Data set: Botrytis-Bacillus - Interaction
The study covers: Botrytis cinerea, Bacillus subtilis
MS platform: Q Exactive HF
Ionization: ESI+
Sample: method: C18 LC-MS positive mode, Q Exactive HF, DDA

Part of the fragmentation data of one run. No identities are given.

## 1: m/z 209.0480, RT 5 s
116.9660: 0.18, 185.9285: 0.21, 203.9386: 1.00, 209.0485: 0.28

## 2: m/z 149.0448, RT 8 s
57.9451: 0.09, 65.0393: 0.13, 67.9222: 0.08, 73.0474: 0.40, 75.0267: 0.25, 77.0364: 0.08, 79.9494: 0.09, 91.0579: 1.00, 93.0373: 0.49, 115.9700: 0.28, 121.0285: 0.35, 121.0385: 0.11, 138.9865: 0.09, 149.0439: 0.45

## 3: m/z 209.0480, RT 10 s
53.9735: 0.14, 115.9696: 0.21, 176.9894: 0.20, 185.9270: 0.31, 203.9381: 1.00, 209.0478: 0.25

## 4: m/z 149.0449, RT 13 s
55.9616: 0.07, 65.0392: 0.10, 73.0476: 0.38, 75.0266: 0.23, 91.0578: 1.00, 93.0375: 0.44, 115.9699: 0.22, 116.9668: 0.12, 121.0285: 0.36, 121.0391: 0.13, 138.9864: 0.13, 149.0447: 0.47

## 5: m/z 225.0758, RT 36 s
81.0339: 0.52, 84.0445: 0.49, 86.0967: 0.62, 107.0492: 0.48, 130.9820: 0.43, 133.0648: 0.49, 137.0597: 0.99, 151.0392: 1.00, 161.0594: 0.52, 165.0563: 0.39, 173.1904: 0.37, 179.0684: 0.43, 207.0654: 0.63, 222.2615: 0.67

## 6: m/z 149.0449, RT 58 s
59.0865: 0.09, 73.0473: 0.36, 75.0266: 0.28, 91.0580: 1.00, 93.0368: 0.42, 115.9699: 0.22, 121.0285: 0.44, 121.0380: 0.11, 121.0653: 0.32, 149.0450: 0.68

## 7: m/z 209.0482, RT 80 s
52.9915: 0.23, 70.0660: 0.44, 163.0756: 0.39, 203.9380: 1.00, 209.0466: 0.51

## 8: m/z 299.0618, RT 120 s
185.0703: 0.05, 211.0868: 0.10, 223.0869: 0.33, 249.1019: 0.11, 267.1127: 1.00, 283.0300: 0.06, 299.0615: 0.32

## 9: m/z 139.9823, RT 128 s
80.9456: 0.23, 98.9562: 0.07, 116.9663: 1.00, 139.9821: 0.51

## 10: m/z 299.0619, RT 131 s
185.0707: 0.05, 211.0874: 0.06, 223.0867: 0.30, 249.1023: 0.11, 267.1128: 1.00, 299.0618: 0.26

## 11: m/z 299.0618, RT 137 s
185.0710: 0.05, 211.0871: 0.08, 223.0865: 0.27, 249.1022: 0.10, 267.1128: 1.00, 299.0616: 0.15

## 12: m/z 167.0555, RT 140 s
58.9711: 0.32, 79.0548: 0.64, 93.0705: 0.88, 107.0862: 0.89, 121.0648: 0.64, 121.1007: 0.43, 149.0603: 0.59, 167.0554: 1.00
